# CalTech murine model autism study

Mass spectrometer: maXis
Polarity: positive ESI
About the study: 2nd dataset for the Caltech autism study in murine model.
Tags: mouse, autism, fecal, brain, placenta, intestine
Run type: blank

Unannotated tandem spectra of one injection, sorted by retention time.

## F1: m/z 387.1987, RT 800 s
{"mzs": [97.068, 123.044, 150.936, 163.110, 184.060, 208.110, 244.090, 303.031, 305.947, 338.347, 341.194, 385.254, 385.294, 387.202], "intensities": [0.08, 0.07, 0.10, 0.07, 0.08, 0.07, 0.08, 0.11, 0.07, 0.09, 0.13, 0.62, 0.11, 1.00]}

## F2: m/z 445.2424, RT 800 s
{"mzs": [105.036, 107.969, 151.160, 215.009, 263.207, 265.248, 268.219, 311.257, 421.353, 443.251, 443.288, 443.330, 443.388, 445.237], "intensities": [0.05, 0.11, 0.06, 0.04, 0.04, 0.04, 0.05, 0.04, 0.09, 0.16, 0.10, 0.33, 0.05, 1.00]}

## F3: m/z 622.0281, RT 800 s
{"mzs": [117.089, 191.914, 206.144, 245.937, 261.171, 315.286, 336.958, 421.789, 510.315, 515.310, 573.363, 619.368, 620.372, 622.027], "intensities": [0.12, 0.11, 0.13, 0.12, 0.11, 0.09, 0.10, 0.12, 0.10, 0.11, 0.27, 1.00, 0.24, 0.81]}

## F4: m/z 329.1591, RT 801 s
{"mzs": [80.946, 90.976, 121.074, 163.035, 252.913, 262.894, 263.892, 264.885, 281.072, 281.899, 289.040, 327.205, 327.253, 329.154], "intensities": [0.08, 0.13, 0.09, 0.08, 0.08, 0.16, 0.24, 0.16, 0.08, 0.36, 0.08, 0.10, 0.12, 1.00]}

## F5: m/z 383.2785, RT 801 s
{"mzs": [87.044, 204.980, 249.107, 250.111, 254.098, 338.337, 339.340, 341.214, 358.883, 362.967, 365.773, 376.009, 381.162, 383.277], "intensities": [0.11, 0.08, 0.07, 0.07, 0.09, 0.12, 0.07, 0.22, 0.09, 0.11, 0.08, 0.10, 0.12, 1.00]}

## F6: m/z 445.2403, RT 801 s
{"mzs": [107.964, 180.988, 235.160, 277.080, 349.155, 353.226, 378.967, 386.987, 397.291, 399.234, 443.133, 443.289, 443.333, 445.243], "intensities": [0.07, 0.07, 0.08, 0.08, 0.07, 0.07, 0.08, 0.07, 0.08, 0.14, 0.08, 0.21, 0.53, 1.00]}

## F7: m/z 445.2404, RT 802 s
{"mzs": [91.979, 165.089, 174.990, 198.118, 217.038, 277.913, 341.214, 347.222, 397.277, 400.239, 442.290, 443.081, 443.337, 445.240], "intensities": [0.04, 0.06, 0.09, 0.06, 0.05, 0.06, 0.08, 0.05, 0.05, 0.06, 0.08, 0.05, 0.27, 1.00]}

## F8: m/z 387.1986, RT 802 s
{"mzs": [107.966, 121.104, 179.971, 247.017, 273.125, 305.113, 306.209, 323.069, 340.982, 341.193, 344.937, 385.252, 385.295, 387.197], "intensities": [0.07, 0.08, 0.06, 0.06, 0.05, 0.06, 0.05, 0.08, 0.06, 0.20, 0.06, 0.53, 0.16, 1.00]}

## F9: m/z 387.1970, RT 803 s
{"mzs": [80.948, 190.902, 270.333, 303.787, 327.270, 339.347, 341.181, 344.770, 353.834, 365.249, 380.931, 385.208, 385.256, 387.196], "intensities": [0.08, 0.04, 0.04, 0.05, 0.04, 0.06, 0.07, 0.04, 0.05, 0.05, 0.03, 0.10, 0.40, 1.00]}

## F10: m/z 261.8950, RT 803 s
{"mzs": [116.972, 163.095, 180.143, 223.856, 238.875, 260.209], "intensities": [0.72, 0.59, 0.55, 0.55, 0.69, 1.00]}

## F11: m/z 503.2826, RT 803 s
{"mzs": [157.019, 191.022, 286.796, 324.835, 340.392, 415.236, 445.331, 457.274, 491.536, 497.228, 500.364, 501.333, 501.393, 503.281], "intensities": [0.06, 0.06, 0.05, 0.11, 0.06, 0.05, 0.06, 0.15, 0.05, 0.05, 0.05, 0.18, 0.06, 1.00]}

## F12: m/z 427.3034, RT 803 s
{"mzs": [90.974, 160.983, 172.011, 190.902, 251.121, 309.240, 379.826, 381.300, 412.370, 419.986, 425.217, 425.287, 425.352, 427.301], "intensities": [0.05, 0.07, 0.05, 0.04, 0.05, 0.05, 0.05, 0.06, 0.06, 0.06, 0.06, 0.12, 0.06, 1.00]}

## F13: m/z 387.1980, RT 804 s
{"mzs": [98.986, 152.995, 216.927, 222.861, 261.071, 327.047, 341.197, 343.778, 385.130, 385.206, 385.261, 385.284, 385.344, 387.199], "intensities": [0.06, 0.05, 0.05, 0.05, 0.06, 0.06, 0.22, 0.06, 0.06, 0.05, 0.41, 0.31, 0.07, 1.00]}

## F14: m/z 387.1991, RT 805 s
{"mzs": [80.947, 193.087, 198.873, 282.274, 283.151, 321.687, 340.310, 341.191, 359.284, 365.255, 378.223, 385.254, 385.290, 387.200], "intensities": [0.05, 0.06, 0.06, 0.06, 0.16, 0.13, 0.05, 0.06, 0.05, 0.08, 0.05, 0.28, 0.15, 1.00]}

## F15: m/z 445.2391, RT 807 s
{"mzs": [95.083, 107.966, 113.132, 132.996, 265.264, 299.142, 314.979, 327.176, 335.817, 399.244, 443.299, 443.333, 443.408, 445.241], "intensities": [0.08, 0.08, 0.08, 0.14, 0.08, 0.08, 0.10, 0.09, 0.08, 0.13, 0.17, 0.71, 0.08, 1.00]}

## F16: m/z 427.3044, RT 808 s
{"mzs": [90.978, 95.091, 115.964, 118.962, 173.995, 209.132, 230.936, 309.197, 336.317, 385.871, 407.433, 407.980, 425.195, 427.303], "intensities": [0.09, 0.08, 0.06, 0.05, 0.07, 0.06, 0.05, 0.06, 0.06, 0.05, 0.06, 0.06, 0.06, 1.00]}

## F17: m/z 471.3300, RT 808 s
{"mzs": [101.113, 151.148, 169.018, 213.154, 244.091, 301.088, 322.713, 324.895, 338.950, 346.170, 436.431, 469.302, 469.362, 471.327], "intensities": [0.06, 0.05, 0.07, 0.06, 0.05, 0.05, 0.06, 0.05, 0.05, 0.05, 0.05, 0.08, 0.09, 1.00]}

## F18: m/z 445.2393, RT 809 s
{"mzs": [155.039, 165.912, 217.080, 283.266, 341.183, 382.259, 399.231, 400.241, 404.975, 421.927, 443.223, 443.267, 443.333, 445.242], "intensities": [0.06, 0.06, 0.06, 0.06, 0.06, 0.06, 0.30, 0.12, 0.06, 0.06, 0.10, 0.06, 0.48, 1.00]}

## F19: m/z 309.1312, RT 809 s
{"mzs": [80.949, 81.069, 89.063, 124.117, 128.107, 138.056, 140.900, 153.046, 161.131, 190.135, 243.964, 250.873, 251.281, 307.158], "intensities": [0.98, 0.50, 0.98, 0.52, 0.62, 0.64, 1.00, 0.50, 0.52, 0.81, 0.52, 0.55, 0.60, 0.93]}

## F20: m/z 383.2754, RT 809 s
{"mzs": [95.082, 119.975, 128.109, 190.902, 254.981, 299.255, 334.907, 338.343, 341.189, 381.147, 381.234, 381.261, 383.277], "intensities": [0.08, 0.08, 0.05, 0.09, 0.07, 0.09, 0.07, 0.08, 0.09, 0.05, 0.09, 0.07, 1.00]}

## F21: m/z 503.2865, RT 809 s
{"mzs": [116.979, 130.083, 139.144, 169.031, 191.130, 201.002, 235.005, 268.245, 298.309, 337.223, 356.128, 435.191, 456.706, 501.371], "intensities": [0.72, 0.95, 0.67, 0.79, 0.58, 0.65, 0.56, 0.58, 0.60, 0.54, 1.00, 0.86, 0.56, 0.70]}

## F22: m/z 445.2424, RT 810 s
{"mzs": [111.116, 132.103, 180.039, 189.091, 193.016, 289.227, 299.081, 357.194, 391.184, 394.757, 399.233, 443.291, 443.333, 445.239], "intensities": [0.13, 0.13, 0.10, 0.10, 0.09, 0.14, 0.08, 0.12, 0.09, 0.11, 0.10, 0.22, 0.85, 1.00]}

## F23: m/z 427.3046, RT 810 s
{"mzs": [80.949, 85.029, 90.968, 200.084, 226.961, 229.089, 240.159, 276.904, 309.135, 319.116, 393.007, 425.284, 425.348, 427.302], "intensities": [0.06, 0.06, 0.06, 0.08, 0.07, 0.04, 0.06, 0.05, 0.04, 0.04, 0.05, 0.08, 0.05, 1.00]}

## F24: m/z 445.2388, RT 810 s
{"mzs": [81.071, 85.103, 115.964, 133.086, 171.063, 176.078, 289.029, 378.854, 379.963, 430.413, 442.313, 443.306, 443.335, 445.241], "intensities": [0.06, 0.06, 0.06, 0.07, 0.09, 0.07, 0.08, 0.08, 0.06, 0.06, 0.08, 0.24, 0.20, 1.00]}

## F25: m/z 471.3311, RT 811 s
{"mzs": [78.914, 133.975, 145.064, 162.998, 180.872, 209.154, 224.078, 353.137, 427.342, 451.389, 464.891, 468.555, 469.386, 471.332], "intensities": [0.07, 0.05, 0.04, 0.04, 0.05, 0.04, 0.05, 0.04, 0.04, 0.04, 0.05, 0.10, 0.04, 1.00]}

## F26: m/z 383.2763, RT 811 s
{"mzs": [87.046, 216.106, 216.918, 233.149, 267.118, 318.967, 338.330, 340.959, 358.868, 375.995, 381.267, 381.330, 383.277], "intensities": [0.07, 0.07, 0.07, 0.06, 0.05, 0.08, 0.06, 0.06, 0.05, 0.03, 0.06, 0.04, 1.00]}

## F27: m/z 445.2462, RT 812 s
{"mzs": [154.996, 174.991, 195.003, 211.029, 211.072, 265.226, 337.165, 349.192, 387.342, 399.235, 443.245, 443.310, 443.346, 445.244], "intensities": [0.04, 0.04, 0.04, 0.04, 0.04, 0.04, 0.05, 0.04, 0.04, 0.09, 0.08, 0.10, 0.14, 1.00]}

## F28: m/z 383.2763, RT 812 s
{"mzs": [87.044, 88.049, 135.119, 192.028, 277.224, 294.090, 312.154, 315.968, 320.859, 327.150, 339.354, 341.178, 377.992, 383.279], "intensities": [0.06, 0.06, 0.06, 0.04, 0.03, 0.04, 0.04, 0.06, 0.07, 0.04, 0.04, 0.05, 0.03, 1.00]}

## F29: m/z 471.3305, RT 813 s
{"mzs": [80.947, 178.130, 186.071, 208.910, 219.176, 225.160, 266.283, 355.185, 391.202, 429.025, 468.320, 468.567, 469.422, 471.330], "intensities": [0.19, 0.06, 0.06, 0.06, 0.07, 0.06, 0.06, 0.09, 0.07, 0.06, 0.07, 0.09, 0.09, 1.00]}

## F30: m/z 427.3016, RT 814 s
{"mzs": [87.045, 90.976, 129.075, 143.000, 167.092, 201.045, 205.119, 208.045, 247.014, 358.139, 368.782, 425.289, 425.321, 427.305], "intensities": [0.11, 0.26, 0.11, 0.10, 0.07, 0.10, 0.09, 0.08, 0.11, 0.09, 0.08, 0.10, 0.11, 1.00]}

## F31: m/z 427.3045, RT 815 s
{"mzs": [90.977, 190.907, 242.848, 308.279, 339.176, 349.242, 379.285, 383.281, 386.991, 387.213, 424.446, 425.080, 425.294, 427.304], "intensities": [0.18, 0.09, 0.05, 0.06, 0.04, 0.06, 0.05, 0.04, 0.04, 0.04, 0.08, 0.05, 0.06, 1.00]}

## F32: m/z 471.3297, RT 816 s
{"mzs": [80.948, 137.021, 190.895, 191.904, 256.853, 337.083, 341.906, 401.023, 445.985, 464.196, 468.558, 469.093, 469.371, 471.331], "intensities": [0.07, 0.05, 0.06, 0.06, 0.06, 0.09, 0.10, 0.05, 0.05, 0.06, 0.16, 0.05, 0.10, 1.00]}

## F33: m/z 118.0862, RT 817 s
{"mzs": [76.935, 118.087], "intensities": [0.07, 1.00]}

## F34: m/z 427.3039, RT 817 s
{"mzs": [90.978, 99.095, 107.965, 157.882, 167.053, 197.110, 357.146, 365.185, 379.969, 386.981, 424.444, 425.287, 425.349, 427.302], "intensities": [0.03, 0.06, 0.05, 0.03, 0.03, 0.03, 0.03, 0.03, 0.03, 0.04, 0.05, 0.03, 0.03, 1.00]}

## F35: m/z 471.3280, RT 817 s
{"mzs": [90.977, 123.110, 144.008, 188.107, 191.907, 201.981, 211.194, 216.913, 303.009, 468.013, 468.304, 468.536, 469.318, 471.334], "intensities": [0.05, 0.06, 0.08, 0.06, 0.05, 0.05, 0.07, 0.08, 0.05, 0.06, 0.06, 0.08, 0.07, 1.00]}

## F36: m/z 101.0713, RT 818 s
{"mzs": [89.003, 101.071], "intensities": [0.11, 1.00]}

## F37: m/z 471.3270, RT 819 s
{"mzs": [90.981, 137.108, 138.908, 201.030, 243.949, 269.859, 305.002, 368.364, 379.001, 381.042, 468.543, 469.312, 469.531, 471.332], "intensities": [0.06, 0.08, 0.04, 0.05, 0.05, 0.04, 0.06, 0.04, 0.07, 0.06, 0.12, 0.04, 0.06, 1.00]}

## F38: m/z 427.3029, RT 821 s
{"mzs": [82.944, 83.085, 142.115, 234.185, 256.262, 259.260, 371.720, 381.011, 386.974, 425.231, 425.270, 425.315, 425.455, 427.299], "intensities": [0.06, 0.06, 0.05, 0.06, 0.05, 0.07, 0.06, 0.05, 0.10, 0.05, 0.05, 0.09, 0.13, 1.00]}

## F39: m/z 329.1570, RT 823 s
{"mzs": [158.966, 160.903, 179.019, 188.037, 207.114, 211.887, 232.855, 251.016, 262.898, 263.898, 284.817, 295.689, 307.962, 329.158], "intensities": [0.09, 0.08, 0.13, 0.13, 0.11, 0.08, 0.08, 0.11, 0.10, 0.17, 0.08, 0.15, 0.12, 1.00]}

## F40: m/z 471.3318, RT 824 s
{"mzs": [137.013, 138.006, 141.067, 179.147, 318.791, 329.168, 363.164, 440.132, 462.021, 468.309, 468.522, 468.838, 469.252, 471.333], "intensities": [0.06, 0.06, 0.08, 0.08, 0.05, 0.06, 0.05, 0.06, 0.05, 0.05, 0.08, 0.06, 0.09, 1.00]}

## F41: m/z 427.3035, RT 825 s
{"mzs": [115.965, 143.976, 178.168, 184.881, 190.958, 242.296, 295.189, 410.304, 424.448, 425.212, 425.282, 425.334, 425.454, 427.303], "intensities": [0.03, 0.04, 0.04, 0.04, 0.06, 0.06, 0.04, 0.03, 0.08, 0.04, 0.08, 0.05, 0.09, 1.00]}

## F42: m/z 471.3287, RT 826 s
{"mzs": [138.055, 191.899, 303.862, 373.072, 423.017, 423.327, 425.952, 427.317, 428.079, 456.845, 467.001, 468.543, 469.178, 471.329], "intensities": [0.05, 0.07, 0.08, 0.07, 0.06, 0.08, 0.06, 0.05, 0.07, 0.05, 0.08, 0.06, 0.05, 1.00]}

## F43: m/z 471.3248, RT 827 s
{"mzs": [96.923, 97.041, 153.006, 158.967, 208.918, 264.965, 283.168, 301.060, 305.062, 405.974, 421.988, 432.846, 434.372, 471.326], "intensities": [0.06, 0.05, 0.06, 0.10, 0.06, 0.06, 0.05, 0.05, 0.07, 0.05, 0.05, 0.07, 0.06, 1.00]}

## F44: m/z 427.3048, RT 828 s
{"mzs": [90.979, 237.120, 257.077, 258.888, 261.973, 273.108, 362.205, 380.297, 410.996, 423.968, 424.446, 425.249, 425.436, 427.302], "intensities": [0.06, 0.09, 0.05, 0.06, 0.05, 0.04, 0.07, 0.04, 0.07, 0.06, 0.07, 0.09, 0.06, 1.00]}

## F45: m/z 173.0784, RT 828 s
{"mzs": [84.081, 85.065, 129.058, 133.931, 151.944, 173.076], "intensities": [0.13, 0.13, 0.13, 0.20, 0.12, 1.00]}

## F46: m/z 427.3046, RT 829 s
{"mzs": [90.978, 163.089, 253.876, 267.143, 313.243, 378.962, 383.197, 427.303], "intensities": [0.05, 0.04, 0.03, 0.04, 0.04, 0.09, 0.05, 1.00]}

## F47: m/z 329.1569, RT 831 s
{"mzs": [90.977, 194.867, 203.869, 213.872, 230.893, 240.181, 240.877, 241.090, 245.883, 253.895, 263.900, 269.016, 327.188, 329.160], "intensities": [0.11, 0.10, 0.12, 0.11, 0.12, 0.10, 0.18, 0.12, 0.10, 0.16, 0.24, 0.11, 0.10, 1.00]}

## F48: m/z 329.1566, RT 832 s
{"mzs": [109.109, 116.052, 235.901, 263.874, 264.886, 282.904, 283.152, 283.900, 286.904, 295.233, 307.033, 314.216, 327.144, 329.159], "intensities": [0.17, 0.11, 0.24, 0.18, 0.09, 0.17, 0.40, 0.09, 0.16, 0.12, 0.13, 0.10, 0.10, 1.00]}

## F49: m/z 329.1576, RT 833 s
{"mzs": [90.977, 151.957, 153.052, 158.958, 159.966, 162.909, 163.149, 236.906, 263.885, 283.144, 292.781, 304.917, 323.972, 329.155], "intensities": [0.06, 0.06, 0.06, 0.07, 0.07, 0.07, 0.06, 0.07, 0.12, 0.15, 0.07, 0.06, 0.06, 1.00]}

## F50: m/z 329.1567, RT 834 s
{"mzs": [90.978, 160.022, 168.046, 189.163, 245.051, 253.902, 262.953, 281.902, 283.161, 286.912, 310.310, 327.254, 327.286, 329.159], "intensities": [0.09, 0.09, 0.11, 0.10, 0.10, 0.09, 0.09, 0.15, 0.12, 0.09, 0.12, 0.13, 0.12, 1.00]}

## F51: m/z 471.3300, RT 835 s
{"mzs": [97.102, 135.972, 171.031, 286.812, 302.839, 306.892, 332.800, 395.361, 402.958, 411.014, 433.357, 468.546, 469.382, 471.331], "intensities": [0.04, 0.05, 0.05, 0.05, 0.05, 0.04, 0.06, 0.04, 0.04, 0.04, 0.04, 0.05, 0.07, 1.00]}

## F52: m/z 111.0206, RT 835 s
{"mzs": [88.006, 88.998, 96.872, 96.972, 97.010, 98.009, 105.997, 106.014, 109.019, 111.019], "intensities": [0.44, 0.07, 0.10, 0.04, 1.00, 0.19, 0.12, 0.52, 0.32, 0.11]}

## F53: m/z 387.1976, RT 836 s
{"mzs": [162.056, 167.009, 190.975, 209.063, 296.131, 301.159, 304.983, 315.198, 339.337, 341.071, 341.175, 385.227, 385.261, 387.198], "intensities": [0.04, 0.04, 0.04, 0.04, 0.04, 0.05, 0.05, 0.07, 0.04, 0.05, 0.13, 0.16, 0.48, 1.00]}

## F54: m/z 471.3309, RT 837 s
{"mzs": [162.995, 213.242, 285.241, 301.182, 324.831, 325.230, 380.793, 410.999, 421.946, 423.338, 425.970, 432.175, 468.535, 471.327], "intensities": [0.08, 0.05, 0.07, 0.07, 0.10, 0.07, 0.07, 0.06, 0.05, 0.07, 0.05, 0.07, 0.10, 1.00]}

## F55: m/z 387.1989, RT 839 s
{"mzs": [82.944, 218.919, 226.090, 283.147, 284.788, 295.197, 318.989, 339.315, 341.190, 347.297, 384.400, 385.258, 385.302, 387.199], "intensities": [0.10, 0.03, 0.04, 0.06, 0.04, 0.03, 0.06, 0.04, 0.04, 0.05, 0.03, 0.29, 0.06, 1.00]}

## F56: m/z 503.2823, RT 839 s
{"mzs": [95.087, 136.052, 174.988, 216.000, 256.264, 311.152, 349.193, 364.840, 375.196, 379.271, 407.215, 457.297, 458.284, 503.284], "intensities": [0.13, 0.14, 0.13, 0.14, 0.12, 0.12, 0.14, 0.12, 0.12, 0.15, 0.12, 0.14, 0.22, 1.00]}

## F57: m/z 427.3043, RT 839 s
{"mzs": [90.977, 133.978, 230.984, 232.888, 239.148, 282.276, 310.824, 311.029, 372.016, 383.136, 385.224, 394.207, 425.246, 427.304], "intensities": [0.08, 0.05, 0.05, 0.06, 0.04, 0.06, 0.04, 0.05, 0.05, 0.04, 0.04, 0.05, 0.04, 1.00]}

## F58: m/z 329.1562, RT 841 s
{"mzs": [90.975, 147.911, 158.963, 192.141, 192.887, 229.105, 235.893, 244.886, 263.880, 280.879, 281.905, 283.146, 284.910, 306.055], "intensities": [0.26, 0.30, 1.00, 0.31, 0.32, 0.26, 0.38, 0.61, 0.28, 0.32, 0.28, 0.49, 0.27, 0.54]}

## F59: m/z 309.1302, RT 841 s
{"mzs": [82.944, 207.064, 207.086, 220.148, 240.967, 249.113, 292.163, 294.145, 307.055, 307.161, 307.190, 309.133], "intensities": [0.06, 0.06, 0.08, 0.15, 0.07, 0.05, 0.06, 0.06, 0.10, 0.07, 0.13, 1.00]}

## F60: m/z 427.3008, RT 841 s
{"mzs": [190.900, 208.912, 235.897, 259.129, 265.023, 286.931, 308.780, 381.298, 390.026, 425.177, 425.212, 425.264, 425.473, 427.304], "intensities": [0.06, 0.04, 0.05, 0.05, 0.05, 0.04, 0.05, 0.04, 0.05, 0.05, 0.07, 0.06, 0.05, 1.00]}

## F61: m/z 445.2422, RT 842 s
{"mzs": [90.977, 95.087, 146.913, 169.100, 184.987, 208.883, 293.880, 338.187, 342.198, 399.231, 443.062, 443.287, 443.324, 445.242], "intensities": [0.08, 0.07, 0.10, 0.11, 0.09, 0.10, 0.11, 0.10, 0.10, 0.23, 0.07, 0.12, 0.15, 1.00]}

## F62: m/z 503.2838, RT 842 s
{"mzs": [217.166, 259.945, 263.243, 267.017, 307.253, 337.109, 394.968, 400.253, 446.341, 456.218, 457.271, 501.336, 501.376, 503.282], "intensities": [0.06, 0.05, 0.07, 0.06, 0.08, 0.07, 0.06, 0.10, 0.06, 0.07, 0.11, 0.07, 0.06, 1.00]}

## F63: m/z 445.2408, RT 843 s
{"mzs": [99.948, 162.134, 201.018, 217.064, 223.091, 259.064, 288.206, 295.192, 327.186, 377.280, 399.239, 443.236, 443.334, 445.240], "intensities": [0.06, 0.05, 0.05, 0.06, 0.05, 0.05, 0.04, 0.06, 0.04, 0.06, 0.14, 0.05, 0.34, 1.00]}

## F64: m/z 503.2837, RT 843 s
{"mzs": [133.085, 158.984, 168.915, 173.011, 206.907, 239.228, 256.262, 264.234, 357.184, 358.198, 444.348, 457.278, 501.324, 503.280], "intensities": [0.04, 0.04, 0.04, 0.04, 0.04, 0.04, 0.04, 0.05, 0.04, 0.07, 0.11, 0.05, 0.15, 1.00]}

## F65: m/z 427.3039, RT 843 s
{"mzs": [90.974, 177.146, 190.907, 191.105, 192.050, 256.962, 299.236, 359.191, 387.251, 406.979, 409.384, 422.236, 425.285, 427.302], "intensities": [0.11, 0.05, 0.08, 0.05, 0.05, 0.05, 0.04, 0.05, 0.04, 0.04, 0.06, 0.06, 0.09, 1.00]}

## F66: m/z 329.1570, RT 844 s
{"mzs": [90.978, 101.070, 149.064, 170.103, 235.895, 245.153, 262.895, 263.895, 281.908, 283.148, 286.142, 327.150, 327.204, 329.157], "intensities": [0.06, 0.04, 0.05, 0.05, 0.07, 0.04, 0.04, 0.08, 0.09, 0.05, 0.04, 0.04, 0.07, 1.00]}

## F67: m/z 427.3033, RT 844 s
{"mzs": [123.068, 190.899, 239.238, 255.083, 261.100, 272.040, 333.079, 381.312, 381.791, 381.970, 425.158, 425.249, 425.352, 427.306], "intensities": [0.04, 0.04, 0.03, 0.03, 0.05, 0.02, 0.03, 0.06, 0.05, 0.03, 0.03, 0.02, 0.03, 1.00]}

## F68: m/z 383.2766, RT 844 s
{"mzs": [141.019, 145.062, 195.995, 218.084, 218.915, 325.166, 338.342, 341.066, 345.241, 345.689, 365.194, 381.117, 383.275], "intensities": [0.06, 0.05, 0.05, 0.04, 0.04, 0.03, 0.03, 0.05, 0.06, 0.06, 0.04, 0.03, 1.00]}

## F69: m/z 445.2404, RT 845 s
{"mzs": [159.968, 162.155, 177.006, 226.057, 228.078, 315.060, 357.198, 399.248, 400.754, 429.167, 443.193, 443.254, 443.341, 445.243], "intensities": [0.06, 0.04, 0.05, 0.04, 0.07, 0.06, 0.05, 0.16, 0.06, 0.04, 0.04, 0.05, 0.22, 1.00]}

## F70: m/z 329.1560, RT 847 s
{"mzs": [90.978, 117.959, 151.148, 158.964, 201.987, 235.876, 258.892, 283.023, 283.147, 283.217, 287.265, 327.078, 327.214, 329.156], "intensities": [0.11, 0.08, 0.07, 0.06, 0.06, 0.07, 0.06, 0.06, 0.13, 0.08, 0.06, 0.06, 0.07, 1.00]}

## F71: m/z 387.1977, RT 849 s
{"mzs": [90.976, 95.017, 109.988, 203.036, 219.068, 255.163, 284.808, 341.193, 342.160, 349.285, 385.167, 385.215, 385.255, 387.200], "intensities": [0.04, 0.04, 0.05, 0.03, 0.05, 0.04, 0.04, 0.15, 0.04, 0.05, 0.11, 0.06, 0.35, 1.00]}

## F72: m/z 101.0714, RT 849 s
{"mzs": [99.009, 101.071], "intensities": [0.08, 1.00]}

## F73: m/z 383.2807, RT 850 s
{"mzs": [90.976, 151.094, 176.098, 185.886, 197.047, 320.172, 338.338, 341.197, 351.248, 380.876, 381.093, 381.240, 381.271, 383.278], "intensities": [0.11, 0.06, 0.16, 0.07, 0.09, 0.09, 0.06, 0.13, 0.07, 0.18, 0.07, 0.12, 0.08, 1.00]}

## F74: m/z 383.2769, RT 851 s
{"mzs": [188.960, 198.186, 208.906, 217.005, 226.941, 252.874, 269.087, 329.088, 338.330, 341.190, 381.260, 383.276], "intensities": [0.13, 0.07, 0.05, 0.06, 0.06, 0.08, 0.08, 0.06, 0.13, 0.06, 0.14, 1.00]}

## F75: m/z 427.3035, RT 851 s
{"mzs": [90.978, 200.998, 233.106, 242.802, 360.955, 380.308, 381.240, 383.956, 408.378, 410.196, 425.212, 425.283, 425.318, 427.300], "intensities": [0.04, 0.05, 0.03, 0.04, 0.05, 0.04, 0.04, 0.04, 0.04, 0.04, 0.05, 0.07, 0.04, 1.00]}

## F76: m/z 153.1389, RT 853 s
{"mzs": [94.064, 153.141], "intensities": [0.08, 1.00]}

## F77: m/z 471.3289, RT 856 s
{"mzs": [80.949, 115.961, 134.072, 217.082, 266.081, 302.971, 304.105, 306.950, 466.940, 468.548, 469.331, 469.566, 471.327], "intensities": [0.08, 0.07, 0.07, 0.05, 0.05, 0.06, 0.05, 0.06, 0.06, 0.04, 0.13, 0.09, 1.00]}

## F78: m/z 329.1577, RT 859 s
{"mzs": [90.980, 106.963, 189.015, 190.901, 247.837, 251.916, 253.905, 277.176, 279.845, 284.164, 286.204, 327.223, 327.275, 329.155], "intensities": [0.33, 0.09, 0.09, 0.09, 0.10, 0.12, 0.13, 0.12, 0.10, 0.17, 0.10, 0.09, 0.09, 1.00]}

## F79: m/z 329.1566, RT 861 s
{"mzs": [80.951, 90.975, 149.054, 158.962, 167.077, 204.982, 245.876, 247.899, 262.894, 263.887, 283.157, 283.886, 285.918, 329.159], "intensities": [0.08, 0.21, 0.10, 0.10, 0.10, 0.07, 0.06, 0.10, 0.07, 0.09, 0.14, 0.06, 0.07, 1.00]}

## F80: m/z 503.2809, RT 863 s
{"mzs": [189.160, 245.226, 256.268, 275.793, 355.015, 403.135, 457.188, 457.225, 457.276, 458.293, 478.948, 495.824, 501.331, 503.282], "intensities": [0.08, 0.09, 0.10, 0.08, 0.07, 0.08, 0.07, 0.06, 0.22, 0.07, 0.06, 0.08, 0.13, 1.00]}

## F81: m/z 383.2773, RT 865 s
{"mzs": [80.949, 87.048, 158.961, 212.081, 216.926, 303.159, 338.337, 339.209, 341.192, 353.697, 381.178, 381.239, 383.279], "intensities": [0.13, 0.09, 0.06, 0.06, 0.05, 0.04, 0.06, 0.06, 0.04, 0.05, 0.04, 0.06, 1.00]}

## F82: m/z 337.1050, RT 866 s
{"mzs": [113.134, 153.051, 157.124, 163.113, 167.016, 208.913, 226.956, 270.993, 279.153, 289.141, 317.197, 319.156, 335.223, 337.107], "intensities": [0.05, 0.07, 0.10, 0.10, 0.08, 0.05, 0.06, 0.10, 0.07, 0.08, 0.07, 0.14, 0.06, 1.00]}

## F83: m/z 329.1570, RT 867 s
{"mzs": [90.976, 91.056, 161.922, 240.271, 257.884, 262.907, 263.894, 275.088, 279.878, 287.910, 288.330, 295.191, 311.240, 329.157], "intensities": [0.14, 0.11, 0.08, 0.08, 0.08, 0.12, 0.17, 0.08, 0.09, 0.11, 0.10, 0.07, 0.08, 1.00]}

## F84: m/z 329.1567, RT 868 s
{"mzs": [90.977, 118.965, 158.965, 159.073, 207.126, 235.904, 258.969, 263.886, 264.885, 269.129, 281.900, 282.878, 290.822, 329.158], "intensities": [0.27, 0.06, 0.06, 0.05, 0.07, 0.08, 0.05, 0.05, 0.06, 0.07, 0.16, 0.08, 0.05, 1.00]}

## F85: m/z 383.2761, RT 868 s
{"mzs": [80.949, 184.894, 216.896, 218.922, 221.131, 223.965, 257.047, 264.079, 281.273, 314.949, 319.267, 338.337, 343.202, 383.276], "intensities": [0.07, 0.05, 0.05, 0.06, 0.09, 0.09, 0.08, 0.06, 0.08, 0.04, 0.07, 0.07, 0.08, 1.00]}

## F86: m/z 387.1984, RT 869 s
{"mzs": [80.944, 82.943, 216.916, 220.923, 316.982, 341.153, 341.191, 385.255, 387.195], "intensities": [0.07, 0.07, 0.05, 0.10, 0.07, 0.11, 0.40, 0.93, 1.00]}

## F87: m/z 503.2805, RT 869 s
{"mzs": [81.068, 111.040, 135.007, 173.994, 176.060, 176.993, 308.064, 388.847, 399.237, 457.284, 466.278, 500.302, 501.322, 503.286], "intensities": [0.05, 0.06, 0.06, 0.05, 0.06, 0.06, 0.06, 0.05, 0.05, 0.13, 0.05, 0.05, 0.13, 1.00]}

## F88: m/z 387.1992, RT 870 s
{"mzs": [80.948, 114.045, 183.054, 216.910, 257.157, 327.175, 338.777, 341.183, 372.933, 385.219, 385.254, 385.295, 387.199], "intensities": [0.05, 0.05, 0.04, 0.07, 0.03, 0.05, 0.04, 0.10, 0.03, 0.12, 0.26, 0.08, 1.00]}

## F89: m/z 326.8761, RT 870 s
{"mzs": [80.948, 90.975, 121.039, 123.117, 158.966, 210.887, 233.903, 243.879, 261.889, 266.175, 279.903, 284.908, 286.312, 325.162], "intensities": [0.18, 0.31, 0.19, 0.18, 1.00, 0.34, 0.21, 0.19, 0.24, 0.14, 0.29, 0.20, 0.21, 0.20]}

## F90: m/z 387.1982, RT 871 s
{"mzs": [137.091, 204.989, 218.916, 222.864, 250.971, 264.955, 281.841, 284.811, 319.943, 320.943, 384.707, 385.202, 385.248, 387.199], "intensities": [0.07, 0.04, 0.14, 0.04, 0.05, 0.05, 0.04, 0.07, 0.05, 0.05, 0.07, 0.05, 0.31, 1.00]}

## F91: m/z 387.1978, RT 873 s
{"mzs": [216.921, 252.895, 318.893, 319.000, 320.859, 323.197, 325.246, 341.181, 342.189, 384.282, 385.159, 385.210, 385.257, 387.198], "intensities": [0.34, 0.06, 0.08, 0.07, 0.06, 0.07, 0.09, 0.16, 0.10, 0.09, 0.09, 0.08, 0.32, 1.00]}
